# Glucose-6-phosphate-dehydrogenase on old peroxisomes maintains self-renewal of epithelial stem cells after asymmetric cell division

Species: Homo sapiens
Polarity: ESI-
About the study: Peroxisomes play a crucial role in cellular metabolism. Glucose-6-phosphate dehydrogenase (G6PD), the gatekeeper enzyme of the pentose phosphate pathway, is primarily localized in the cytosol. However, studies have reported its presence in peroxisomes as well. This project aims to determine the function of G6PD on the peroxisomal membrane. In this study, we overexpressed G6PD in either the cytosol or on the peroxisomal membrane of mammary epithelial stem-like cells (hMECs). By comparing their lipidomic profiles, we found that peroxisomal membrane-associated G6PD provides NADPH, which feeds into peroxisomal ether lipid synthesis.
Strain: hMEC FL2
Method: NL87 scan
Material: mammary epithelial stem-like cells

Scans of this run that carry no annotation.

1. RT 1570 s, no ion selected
912.500 993
904.700 990
873.000 997
856.600 995
840.100 996
827.400 991
774.400 989
767.100 990
754.400 990
752.000 989
748.200 992
741.700 999
739.100 989
738.100 989
731.600 990
725.200 990
722.700 990
719.000 994
715.300 990
702.600 995

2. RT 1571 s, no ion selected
917.700 990
898.600 992
891.200 989
887.600 992
881.000 997
874.800 992
858.300 992
845.600 988
841.000 992
825.600 989
816.500 992
815.400 999
809.100 991
805.500 994
799.100 989
760.800 993
727.100 999
714.200 988
710.700 997
706.900 992

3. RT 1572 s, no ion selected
915.900 999
912.100 992
906.700 997
905.700 993
890.400 992
882.800 996
876.400 992
873.800 992
857.400 996
850.900 993
834.600 994
790.600 993
788.200 996
774.200 994
768.000 993
757.700 997
755.100 993
745.100 994
742.300 995
708.400 996

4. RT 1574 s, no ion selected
913.700 999
907.400 992
897.300 994
870.900 996
864.500 990
854.600 990
848.100 993
841.900 993
829.100 990
816.300 996
812.600 993
798.700 991
759.500 990
749.200 995
742.900 992
740.400 989
734.000 995
724.000 991
723.000 993
710.400 991

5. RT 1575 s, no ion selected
915.800 624
914.400 620
911.900 620
902.900 629
886.500 621
872.600 622
862.500 623
856.200 623
839.700 621
823.200 624
806.800 622
784.000 622
768.500 623
753.100 999
747.600 620
741.100 625
738.200 733
734.900 620
729.900 621
724.700 627

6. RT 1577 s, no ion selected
897.000 871
890.500 869
884.300 869
883.600 999
880.600 868
877.900 872
874.100 870
864.200 867
861.600 867
825.100 869
821.300 871
814.800 872
808.800 867
781.900 867
775.600 875
765.600 876
739.100 868
732.700 867
723.800 868
716.300 868

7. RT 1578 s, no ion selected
915.400 989
888.700 993
878.700 993
872.100 990
865.800 999
840.400 994
839.300 993
824.000 989
814.000 995
796.600 990
780.200 993
773.700 991
767.600 992
757.200 990
751.000 992
749.800 993
740.800 996
717.900 999
705.200 990
701.600 992

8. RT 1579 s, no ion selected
914.200 998
913.100 993
897.900 997
894.200 989
880.300 992
871.400 989
865.000 989
863.900 992
857.700 990
847.500 991
831.000 999
821.000 993
814.600 991
808.300 989
791.800 990
789.100 989
749.900 989
748.900 991
737.700 990
724.900 993

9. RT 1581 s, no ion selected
911.300 991
904.800 998
894.800 991
888.500 991
882.200 999
868.400 992
865.900 992
853.000 992
840.200 997
839.100 993
826.400 991
806.200 994
789.800 994
773.300 997
760.600 993
757.000 992
750.500 992
724.000 990
708.800 998
701.500 992

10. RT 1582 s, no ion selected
863.600 735
857.100 732
848.200 732
847.100 737
840.800 733
799.000 734
762.100 751
755.500 999
754.900 734
739.400 956
738.600 733
733.200 735
732.200 735
725.900 733
723.200 734
722.100 732
716.800 731
715.700 733
709.300 732
700.300 735

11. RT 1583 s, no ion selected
918.300 962
889.200 960
888.000 977
886.900 999
861.700 960
855.300 966
849.100 960
838.900 962
828.900 969
822.400 971
816.300 963
806.000 965
780.500 964
774.200 963
756.600 965
750.600 968
740.200 963
717.400 962
707.300 970
701.000 963

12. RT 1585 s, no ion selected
912.500 999
896.200 993
890.000 994
848.000 990
846.900 995
831.500 991
830.400 989
820.400 989
807.600 989
797.600 990
781.200 992
768.400 991
765.800 988
764.800 999
758.500 994
748.300 992
733.100 990
731.800 991
709.000 990
705.400 991
